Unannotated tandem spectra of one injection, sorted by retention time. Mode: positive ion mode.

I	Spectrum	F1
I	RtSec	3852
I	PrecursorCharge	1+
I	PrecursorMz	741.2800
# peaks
[351.436 85]
[367.676 80]
[445.451 91]
[468.397 90]
[470.524 61]
[545.737 61]
[558.606 70]
[565.988 92]
[588.952 72]
[589.974 65]
[600.047 82]
[610.014 278]
[620.977 62]
[623.804 72]
[625.069 163]
[630.039 63]
[653.831 92]
[668.855 98]
[681.962 63]
[682.844 90]
[684.074 167]
[684.858 115]
[685.901 148]
[695.965 99]
[697.176 103]
[697.830 119]
[698.896 182]
[705.952 153]
[707.929 55]
[708.849 104]
[710.058 77]
[714.376 94]
[723.056 578]
[723.893 1000]
[724.988 158]
[725.761 55]

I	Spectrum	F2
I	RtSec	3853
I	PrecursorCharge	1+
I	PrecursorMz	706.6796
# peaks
[184.073 1000]
[185.077 134]
[651.497 43]

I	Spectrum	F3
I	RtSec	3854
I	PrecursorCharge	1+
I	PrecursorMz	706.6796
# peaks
[184.225 434]
[322.764 47]
[324.771 45]
[406.659 49]
[440.698 65]
[491.789 58]
[497.789 55]
[498.524 44]
[521.739 63]
[522.872 84]
[525.732 51]
[579.620 89]
[580.623 108]
[581.647 92]
[591.955 45]
[595.709 54]
[605.857 42]
[606.924 78]
[620.938 84]
[631.766 351]
[634.066 58]
[647.876 195]
[648.864 111]
[649.887 629]
[650.970 102]
[651.808 288]
[660.050 189]
[661.009 124]
[661.858 109]
[662.953 99]
[671.999 56]
[672.978 48]
[675.043 77]
[688.998 537]
[689.890 1000]
[690.994 289]

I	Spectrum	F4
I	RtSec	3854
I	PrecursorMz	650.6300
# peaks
[592.755 40]
[594.726 42]
[631.909 41]
[632.831 1000]
[633.784 399]

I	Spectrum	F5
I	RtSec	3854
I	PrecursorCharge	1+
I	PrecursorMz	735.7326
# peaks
[184.151 674]
[185.145 102]
[497.729 45]
[499.746 48]
[548.868 43]
[549.801 50]
[550.779 63]
[594.905 114]
[607.035 41]
[630.227 59]
[630.876 498]
[648.297 142]
[648.915 1000]
[652.887 47]
[661.044 41]
[662.156 60]
[673.003 42]
[674.998 68]
[676.012 54]
[676.984 79]
[677.980 266]
[679.730 143]
[688.928 65]
[690.973 64]
[700.002 42]
[700.931 139]
[703.936 76]
[716.972 358]
[717.984 569]
[719.019 305]

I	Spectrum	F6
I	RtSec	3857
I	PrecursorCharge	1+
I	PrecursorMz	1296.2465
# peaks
[387.433 306]
[482.447 399]
[523.871 449]
[591.623 430]
[604.516 803]
[613.784 689]
[666.713 429]
[672.025 435]
[681.679 311]
[694.702 583]
[709.986 586]
[712.494 324]
[720.892 826]
[722.866 305]
[735.955 486]
[736.644 352]
[748.127 403]
[807.811 350]
[903.568 261]
[946.990 610]
[959.119 425]
[973.277 272]
[996.487 372]
[1032.402 333]
[1057.389 317]
[1065.365 583]
[1134.344 250]
[1144.058 433]
[1166.331 268]
[1169.398 320]
[1185.249 319]
[1249.336 897]
[1250.162 1000]
[1251.489 365]
[1278.777 240]
[1279.604 977]

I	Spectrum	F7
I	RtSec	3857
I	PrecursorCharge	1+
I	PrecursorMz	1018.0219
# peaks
[185.235 50]
[260.925 44]
[274.983 46]
[295.230 46]
[341.656 41]
[415.272 67]
[417.288 189]
[496.545 956]
[513.381 54]
[522.560 1000]
[524.810 44]
[588.808 42]
[650.651 51]
[875.860 47]
[877.382 49]
[901.316 50]
[1012.376 54]

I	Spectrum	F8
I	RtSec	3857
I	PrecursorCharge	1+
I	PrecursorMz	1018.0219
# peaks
[389.272 54]
[405.418 41]
[415.395 67]
[417.471 115]
[496.685 1000]
[497.589 49]
[522.097 90]
[522.745 919]
[523.697 47]
[601.803 40]
[777.907 52]
[1000.169 310]

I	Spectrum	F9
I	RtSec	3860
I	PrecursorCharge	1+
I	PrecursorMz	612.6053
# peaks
[265.068 1000]
[593.793 54]
[594.882 432]
[595.870 185]

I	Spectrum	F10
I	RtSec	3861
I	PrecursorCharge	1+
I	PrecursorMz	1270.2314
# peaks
[390.446 105]
[527.088 117]
[550.792 109]
[556.432 123]
[565.600 82]
[581.759 83]
[605.566 221]
[625.665 139]
[639.802 154]
[642.686 178]
[655.767 215]
[656.791 113]
[657.708 211]
[667.704 254]
[668.855 100]
[681.620 99]
[683.762 113]
[696.506 110]
[708.857 159]
[732.109 126]
[836.901 94]
[863.290 95]
[925.236 78]
[959.145 77]
[960.144 132]
[996.884 190]
[1033.474 133]
[1116.429 76]
[1152.407 81]
[1177.304 87]
[1187.911 248]
[1207.375 261]
[1210.396 116]
[1212.313 259]
[1226.073 100]
[1252.443 1000]

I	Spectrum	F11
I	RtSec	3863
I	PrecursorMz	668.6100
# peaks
[124.147 40]
[168.079 43]
[228.232 185]
[242.248 160]
[256.264 103]
[296.330 175]
[299.314 59]
[324.362 805]
[327.350 186]
[342.310 80]
[366.372 63]
[379.293 50]
[382.400 43]
[405.452 42]
[411.432 41]
[432.100 50]
[464.524 104]
[478.536 184]
[482.489 105]
[487.187 46]
[487.460 49]
[492.551 237]
[496.509 111]
[506.567 103]
[508.536 70]
[510.524 655]
[524.538 1000]
[538.555 952]
[544.481 50]
[552.571 654]
[556.390 66]
[566.586 290]
[580.805 47]
[612.460 242]
[634.683 56]
[650.682 780]

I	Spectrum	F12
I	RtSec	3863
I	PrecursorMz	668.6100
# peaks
[341.424 189]
[365.450 135]
[366.421 231]
[367.453 147]
[464.653 65]
[478.803 100]
[492.779 104]
[494.726 64]
[496.761 49]
[506.842 42]
[508.817 45]
[510.683 161]
[524.734 233]
[538.770 266]
[552.828 223]
[566.815 70]
[612.744 122]
[613.770 60]
[632.962 90]
[633.780 810]
[634.876 44]
[649.826 86]
[650.878 1000]
[651.779 289]

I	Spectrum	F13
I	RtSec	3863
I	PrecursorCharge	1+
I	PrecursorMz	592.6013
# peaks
[95.086 82]
[97.065 76]
[97.101 57]
[109.101 78]
[111.117 41]
[123.117 72]
[265.252 116]
[293.285 45]
[295.299 101]
[326.340 41]
[536.461 43]
[564.607 1000]
[574.592 107]
[592.597 650]

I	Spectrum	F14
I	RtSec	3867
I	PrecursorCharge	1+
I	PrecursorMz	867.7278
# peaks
[184.128 678]
[460.698 42]
[475.546 46]
[496.715 617]
[497.728 1000]
[498.696 183]
[660.962 44]
[682.898 58]
[726.946 82]
[754.927 66]
[756.003 98]
[780.839 41]
[807.203 68]
[807.909 430]
[808.944 352]
[809.992 57]
[824.889 41]
[849.217 144]
[850.017 566]
[851.055 42]

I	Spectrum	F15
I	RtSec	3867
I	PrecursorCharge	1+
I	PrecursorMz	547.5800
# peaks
[238.147 43]
[473.770 58]
[489.805 57]
[491.747 94]
[511.850 68]
[512.779 73]
[515.794 42]
[528.850 204]
[529.789 1000]
[530.759 163]

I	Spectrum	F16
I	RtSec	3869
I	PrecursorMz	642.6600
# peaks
[100.112 19]
[103.099 26]
[116.107 11]
[128.107 9]
[296.332 11]
[297.335 19]
[300.322 13]
[338.378 35]
[339.381 76]
[340.385 34]
[352.394 10]
[353.396 22]
[354.399 12]
[356.382 10]
[384.383 99]
[385.387 217]
[386.390 118]
[394.441 23]
[395.444 65]
[396.447 36]
[399.403 11]
[400.405 11]
[409.459 19]
[410.464 15]
[413.419 15]
[414.421 10]
[440.446 61]
[441.449 189]
[442.452 142]
[455.465 35]
[456.468 32]
[608.660 28]
[623.652 20]
[624.655 66]
[642.667 1000]

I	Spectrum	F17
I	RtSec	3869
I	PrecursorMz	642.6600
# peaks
[411.708 74]
[412.720 65]
[423.671 40]
[606.895 41]
[607.890 131]
[608.934 111]
[623.880 1000]
[624.857 976]

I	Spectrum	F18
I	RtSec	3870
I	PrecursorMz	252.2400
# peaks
[139.164 53]
[141.003 102]
[153.894 154]
[180.919 1000]

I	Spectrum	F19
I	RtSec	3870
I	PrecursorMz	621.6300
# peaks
[265.323 65]
[355.660 69]
[563.636 140]
[565.831 151]
[593.845 134]
[602.896 136]
[603.867 597]
[604.895 1000]

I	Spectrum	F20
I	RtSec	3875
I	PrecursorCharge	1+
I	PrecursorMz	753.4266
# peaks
[340.162 304]
[697.862 126]
[734.282 45]
[735.218 95]
[736.445 1000]

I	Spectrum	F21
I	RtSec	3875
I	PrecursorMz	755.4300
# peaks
[340.229 62]
[342.237 88]
[390.438 42]
[392.455 111]
[625.010 107]
[630.787 49]
[695.816 53]
[697.819 49]
[698.752 216]
[699.880 121]
[736.959 305]
[738.285 1000]
[739.128 45]

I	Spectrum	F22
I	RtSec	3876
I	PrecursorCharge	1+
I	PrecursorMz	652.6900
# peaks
[616.956 48]
[634.903 1000]
[635.876 94]

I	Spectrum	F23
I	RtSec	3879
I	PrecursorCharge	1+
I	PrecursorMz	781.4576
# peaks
[390.413 233]
[391.463 187]
[597.748 43]
[640.844 50]
[655.839 83]
[656.861 1000]
[657.828 488]
[664.908 72]
[683.912 65]
[721.754 247]
[722.790 217]
[723.862 48]
[724.923 119]
[725.806 193]
[737.848 225]
[738.838 103]
[762.922 296]
[763.923 507]
[764.921 53]

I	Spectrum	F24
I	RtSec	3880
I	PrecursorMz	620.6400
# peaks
[562.871 60]
[564.787 92]
[584.813 78]
[592.924 42]
[602.829 1000]
[603.809 142]

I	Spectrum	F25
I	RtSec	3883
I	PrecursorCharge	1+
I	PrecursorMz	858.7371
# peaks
[184.073 1000]
[185.077 157]
[246.089 47]

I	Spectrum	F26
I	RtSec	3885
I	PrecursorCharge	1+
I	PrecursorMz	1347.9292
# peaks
[417.735 186]
[485.705 364]
[658.950 236]
[666.940 202]
[686.604 174]
[690.947 151]
[694.176 166]
[718.788 290]
[743.034 155]
[744.901 517]
[761.660 314]
[765.935 299]
[770.821 227]
[772.996 168]
[827.109 346]
[827.852 390]
[886.331 330]
[909.353 150]
[927.516 140]
[928.190 392]
[938.239 221]
[994.309 154]
[1081.377 181]
[1122.322 255]
[1124.676 330]
[1140.287 245]
[1145.279 315]
[1182.126 268]
[1188.499 249]
[1218.427 151]
[1228.499 281]
[1230.663 166]
[1289.595 240]
[1292.294 148]
[1330.318 1000]
[1331.803 190]

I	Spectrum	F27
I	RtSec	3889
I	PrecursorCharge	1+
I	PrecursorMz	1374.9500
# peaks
[470.007 281]
[576.762 317]
[659.863 227]
[672.819 272]
[707.002 393]
[751.886 208]
[772.683 187]
[782.948 189]
[791.042 198]
[797.979 604]
[798.970 430]
[800.889 336]
[817.133 270]
[824.704 446]
[826.816 306]
[851.780 253]
[853.860 658]
[1011.117 190]
[1045.180 300]
[1065.229 186]
[1123.216 241]
[1135.293 317]
[1148.723 247]
[1162.634 279]
[1173.248 423]
[1241.541 262]
[1257.722 198]
[1258.435 285]
[1262.543 234]
[1267.545 244]
[1303.680 300]
[1316.485 213]
[1317.551 355]
[1331.288 382]
[1356.794 424]
[1357.622 1000]

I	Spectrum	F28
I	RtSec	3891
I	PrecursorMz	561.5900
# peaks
[435.698 46]
[477.707 59]
[503.739 88]
[505.749 50]
[515.805 56]
[519.796 58]
[525.758 83]
[542.784 143]
[543.799 1000]
[544.772 68]

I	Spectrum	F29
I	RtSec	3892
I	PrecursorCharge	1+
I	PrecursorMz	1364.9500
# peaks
[260.822 173]
[353.728 267]
[516.786 445]
[551.107 131]
[582.936 352]
[584.091 133]
[662.952 229]
[667.050 528]
[745.935 125]
[751.795 136]
[758.967 215]
[787.829 133]
[856.778 558]
[883.411 166]
[920.951 364]
[961.764 119]
[1028.294 333]
[1074.421 679]
[1128.624 467]
[1132.350 135]
[1133.529 151]
[1178.555 138]
[1181.993 140]
[1194.178 135]
[1212.493 602]
[1215.480 336]
[1233.292 148]
[1242.405 545]
[1301.606 363]
[1303.665 712]
[1306.634 146]
[1307.763 235]
[1320.004 185]
[1323.068 133]
[1333.684 411]
[1347.479 1000]

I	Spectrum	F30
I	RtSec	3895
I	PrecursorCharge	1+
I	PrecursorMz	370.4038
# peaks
[143.083 54]
[164.208 107]
[195.146 291]
[196.126 92]
[217.024 1000]
[227.231 53]
[252.280 48]
[264.275 91]
[276.204 51]
[280.875 48]
[287.117 47]
[288.699 41]
[295.129 296]
[301.280 127]
[313.275 136]
[315.321 115]
[329.235 812]
[354.123 153]

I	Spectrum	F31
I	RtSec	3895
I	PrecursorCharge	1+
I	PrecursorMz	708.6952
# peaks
[485.317 56]
[499.332 49]
[513.348 55]
[527.363 51]
[541.380 106]
[597.443 1000]
[653.504 883]

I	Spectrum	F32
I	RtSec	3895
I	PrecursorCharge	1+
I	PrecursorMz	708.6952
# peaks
[597.596 100]
[653.691 1000]
[691.892 62]

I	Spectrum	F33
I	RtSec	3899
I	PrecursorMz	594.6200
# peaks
[296.303 42]
[559.819 60]
[565.880 52]
[575.794 41]
[576.799 1000]
[577.716 212]

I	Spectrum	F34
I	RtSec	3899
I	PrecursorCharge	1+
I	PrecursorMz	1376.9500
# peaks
[482.702 404]
[512.858 173]
[622.802 219]
[633.739 200]
[651.736 219]
[666.957 298]
[674.694 261]
[675.728 252]
[691.823 257]
[709.028 226]
[715.160 209]
[761.808 372]
[773.761 448]
[774.830 249]
[779.212 205]
[816.885 601]
[829.222 244]
[894.123 221]
[912.559 233]
[982.916 219]
[1008.386 234]
[1033.295 320]
[1039.031 268]
[1049.147 547]
[1083.711 230]
[1087.061 365]
[1118.254 450]
[1133.168 500]
[1179.256 397]
[1186.502 720]
[1264.348 205]
[1314.118 205]
[1317.371 667]
[1318.475 353]
[1358.435 974]
[1359.461 1000]

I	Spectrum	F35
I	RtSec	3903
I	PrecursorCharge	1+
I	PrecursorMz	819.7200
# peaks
[184.104 1000]
[185.088 278]
[186.074 86]
[634.895 97]
[800.950 51]
[801.970 258]

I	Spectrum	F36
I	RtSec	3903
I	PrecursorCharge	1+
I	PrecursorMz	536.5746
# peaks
[281.160 106]
[503.301 231]
[517.762 170]
[519.009 1000]
[519.813 78]

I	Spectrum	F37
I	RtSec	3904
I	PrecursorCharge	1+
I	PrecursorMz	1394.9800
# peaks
[546.655 209]
[547.698 463]
[548.754 301]
[549.651 97]
[573.586 197]
[574.762 237]
[576.964 144]
[593.851 120]
[622.775 182]
[693.439 110]
[722.780 98]
[767.025 121]
[769.779 155]
[791.018 268]
[795.678 147]
[809.136 453]
[820.660 356]
[821.679 804]
[822.853 710]
[834.774 99]
[847.968 1000]
[848.777 742]
[849.787 340]
[850.698 330]
[873.896 227]
[878.025 193]
[978.460 111]
[987.198 130]
[1084.307 96]
[1176.392 155]
[1205.351 167]
[1213.414 179]
[1335.323 107]
[1350.500 165]
[1363.727 153]
[1377.501 200]

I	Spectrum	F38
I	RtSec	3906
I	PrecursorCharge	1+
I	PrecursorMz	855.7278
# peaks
[184.113 489]
[184.860 48]
[713.944 81]
[714.884 1000]
[796.954 114]
[837.115 69]
[838.003 435]

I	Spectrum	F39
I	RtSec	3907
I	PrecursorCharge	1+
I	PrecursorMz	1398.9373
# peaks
[547.697 119]
[548.697 326]
[549.704 322]
[550.673 161]
[575.784 160]
[576.658 333]
[577.769 158]
[578.870 97]
[797.910 97]
[804.699 93]
[807.783 52]
[821.749 214]
[822.791 606]
[823.710 913]
[824.790 776]
[825.739 392]
[826.757 56]
[832.630 67]
[834.942 96]
[849.750 230]
[850.816 622]
[851.747 993]
[852.783 1000]
[853.767 252]
[878.875 45]
[1288.916 47]
[1342.417 50]
[1381.644 60]
[1382.612 250]

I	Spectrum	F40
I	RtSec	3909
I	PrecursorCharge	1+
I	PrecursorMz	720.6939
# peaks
[184.118 306]
[450.190 59]
[451.531 65]
[549.810 80]
[576.525 41]
[577.604 70]
[578.822 44]
[579.746 184]
[593.487 82]
[594.568 55]
[601.767 74]
[606.887 53]
[633.800 109]
[644.865 156]
[658.016 55]
[660.941 62]
[662.858 309]
[663.828 54]
[664.737 59]
[673.891 63]
[674.867 48]
[675.957 44]
[684.866 97]
[685.861 183]
[688.928 55]
[701.943 308]
[702.927 1000]
[703.881 372]
[705.848 66]

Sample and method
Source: Homo sapiens
Instrument: LTQ Orbitrap Velos
Time: 12 h
Treatment: mock infection
Material: primary human airway epithelial cells
Method: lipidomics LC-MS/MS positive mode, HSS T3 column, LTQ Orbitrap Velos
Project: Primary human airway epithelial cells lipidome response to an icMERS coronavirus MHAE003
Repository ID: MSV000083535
